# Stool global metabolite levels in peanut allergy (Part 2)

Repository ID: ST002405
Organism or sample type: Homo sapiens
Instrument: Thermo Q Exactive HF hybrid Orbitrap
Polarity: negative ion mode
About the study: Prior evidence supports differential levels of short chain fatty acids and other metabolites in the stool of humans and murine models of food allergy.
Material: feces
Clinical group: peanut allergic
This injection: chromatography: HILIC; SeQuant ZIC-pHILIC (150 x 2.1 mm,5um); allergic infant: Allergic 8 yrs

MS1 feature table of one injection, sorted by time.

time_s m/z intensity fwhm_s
201 381.1922 2.3e6 11
201 190.0918 1.7e6 13
201 301.1558 1.1e6 11
201 448.3060 6.1e5 13
201 214.1080 4.6e5 10
201 495.3321 4.2e5 20
201 234.1549 3.6e5 34
201 297.1345 3.2e5 12
203 391.2857 4.5e8 15
203 234.1095 2.8e7 12
203 783.5776 8.0e6 12
203 395.1973 6.4e6 12
203 437.2906 3.0e6 15
203 469.2263 2.4e6 12
203 449.3269 2.0e6 15
203 200.1287 1.9e6 12
203 391.7879 9.9e5 13
203 379.2129 9.6e5 12
203 129.0647 9.5e5 10
203 129.1170 7.0e5 10
203 224.0615 7.0e5 12
203 142.0991 5.6e5 10
203 389.4554 4.9e5 12
203 787.4888 4.7e5 8
203 463.3065 4.7e5 24
203 403.2495 4.6e5 13
203 393.1293 4.5e5 12
203 983.6093 4.5e5 8
203 231.0513 4.3e5 12
203 238.1082 4.2e5 15
203 285.2067 3.4e5 10
203 493.3163 3.4e5 21
203 449.3097 3.2e5 9
205 129.0911 7.9e7 10
205 295.1557 4.4e7 12
205 591.3192 5.9e6 13
205 296.1636 2.7e6 12
205 164.9774 6.7e5 10
205 593.3346 4.5e5 15
205 229.1443 3.2e5 15
207 199.0760 9.9e6 12
207 303.1713 4.8e6 10
207 235.1837 3.7e6 12
207 391.4284 2.2e6 15
207 863.5333 1.6e6 12
207 211.1338 8.5e5 26
207 232.1189 7.9e5 10
207 234.2644 5.4e5 10
207 267.1601 3.3e5 15
209 235.1173 6.0e8 12
209 471.2423 5.2e7 12
209 236.1153 2.4e7 10
209 107.0492 1.9e7 12
209 294.1481 7.4e6 10
209 589.3031 2.8e6 12
209 218.0853 1.2e6 8
209 243.1709 1.1e6 12
209 235.6827 9.8e5 14
209 431.2632 6.4e5 10
209 263.6279 6.1e5 12
209 797.5577 5.7e5 8
209 282.1473 5.1e5 10
209 239.1284 4.6e5 12
209 533.2433 4.2e5 8
209 96.9580 4.2e5 10
209 481.3172 3.8e5 14
209 220.0976 3.6e5 10
209 231.0517 3.5e5 12
209 214.6096 3.4e5 10
209 451.3432 3.3e5 14
211 405.2648 6.1e7 8
211 273.1243 4.5e6 8
211 220.1389 1.3e6 10
211 163.0395 8.3e5 16
211 208.1281 7.1e5 10
211 411.1931 6.7e5 6
211 232.1394 6.2e5 10
211 233.1017 5.8e5 10
211 233.1472 5.7e5 25
211 221.1018 5.5e5 8
211 223.1337 5.3e5 8
211 198.1256 4.6e5 15
211 253.1444 4.5e5 21
211 186.0803 4.5e5 15
211 335.1605 4.3e5 8
211 303.2176 4.3e5 8
211 226.1391 4.2e5 10
211 441.2853 4.0e5 17
211 254.0723 3.4e5 10
211 235.2469 3.2e5 10
211 183.1204 3.2e5 12
213 115.0754 2.9e8 10
213 407.2805 1.2e8 10
213 149.0599 6.6e7 10
213 129.0547 5.9e7 8
213 182.0454 4.3e6 10
213 243.1148 2.6e6 10
213 164.1124 2.3e6 6
213 113.0057 1.7e6 10
213 285.1129 1.6e6 8
213 186.1131 1.5e6 10
213 317.1506 1.5e6 8
213 229.1556 1.3e6 10
213 343.2125 1.1e6 12
213 799.5723 9.6e5 8
213 273.1706 8.9e5 10
213 202.1280 8.8e5 10
213 453.2856 8.2e5 10
213 421.2598 7.1e5 12
213 269.1754 7.0e5 25
213 163.1045 6.8e5 12
213 307.1031 6.0e5 8
213 219.1311 5.9e5 12
213 385.2230 5.8e5 8
213 813.5522 5.8e5 6
213 381.2279 5.8e5 8
213 423.2759 5.7e5 10
213 245.1467 5.7e5 17
213 565.3221 5.5e5 6
213 270.1838 5.1e5 12
213 879.5280 5.1e5 8
213 171.1019 4.8e5 10
213 271.1554 4.8e5 12
213 241.0989 4.5e5 10
213 197.1177 4.4e5 14
213 210.1257 4.4e5 10
213 191.1179 4.1e5 12
213 256.1679 3.9e5 10
213 241.1440 3.9e5 16
213 302.1456 3.9e5 6
213 301.1375 3.6e5 16
213 190.1103 3.6e5 10
213 217.1338 3.5e5 15
213 205.1153 3.5e5 10
213 221.1466 3.2e5 12
215 112.9846 2.0e8 11
215 227.1286 7.9e6 8
215 174.9855 3.8e6 10
215 115.0535 2.5e6 8
215 242.1067 1.6e6 11
215 815.5669 1.4e6 8
215 255.1596 9.2e5 15
215 232.0593 8.4e5 10
215 169.7703 8.4e5 8
215 313.1656 7.6e5 8
215 225.1128 6.9e5 11
215 466.2922 6.9e5 8
215 185.1291 5.9e5 10
215 254.1519 5.6e5 10
215 263.1137 5.3e5 10
215 184.1098 4.9e5 12
215 329.1029 4.5e5 21
215 192.1076 4.4e5 11
215 383.2079 4.4e5 8
215 393.2645 4.2e5 10
215 315.1346 4.2e5 8
215 315.1814 3.7e5 8
215 325.2020 3.5e5 8
215 206.0818 3.4e5 8
215 319.1301 3.3e5 8
215 251.1289 3.2e5 9
217 193.0866 4.8e6 20
217 68.9946 4.4e6 10
217 113.0065 2.3e6 8
217 437.3276 3.3e5 15
219 112.9626 1.7e6 11
219 146.0241 1.5e6 14
219 150.0967 3.3e5 9
219 135.0445 3.2e5 14
220 116.0495 2.9e6 10
220 93.0335 5.3e5 14
222 127.0755 3.4e6 24
222 94.9794 7.1e5 16
222 172.0973 5.4e5 26
224 144.0448 8.6e5 13
224 134.0062 6.6e5 18
225 131.0704 2.1e7 31
225 165.0550 1.3e7 27
225 132.0446 4.1e6 13
225 172.1099 1.1e6 19
225 345.2280 7.5e5 35
225 159.0293 4.1e5 28
227 101.0780 6.8e5 6
230 121.0285 3.1e6 12
230 101.0779 1.2e6 12
230 166.0585 7.6e5 22
231 150.0011 4.3e6 12
231 171.1133 9.8e5 25
236 101.0413 1.5e6 7
237 165.9783 8.7e6 14
240 269.0667 3.8e5 26
241 101.0777 1.5e6 8
242 101.0780 1.8e6 15
242 319.0821 3.7e5 19
247 115.0390 3.6e6 27
248 101.0417 1.5e6 8
248 170.9752 4.1e5 12
252 149.0602 3.3e5 15
252 109.0286 3.3e5 14
253 101.0597 1.4e8 48
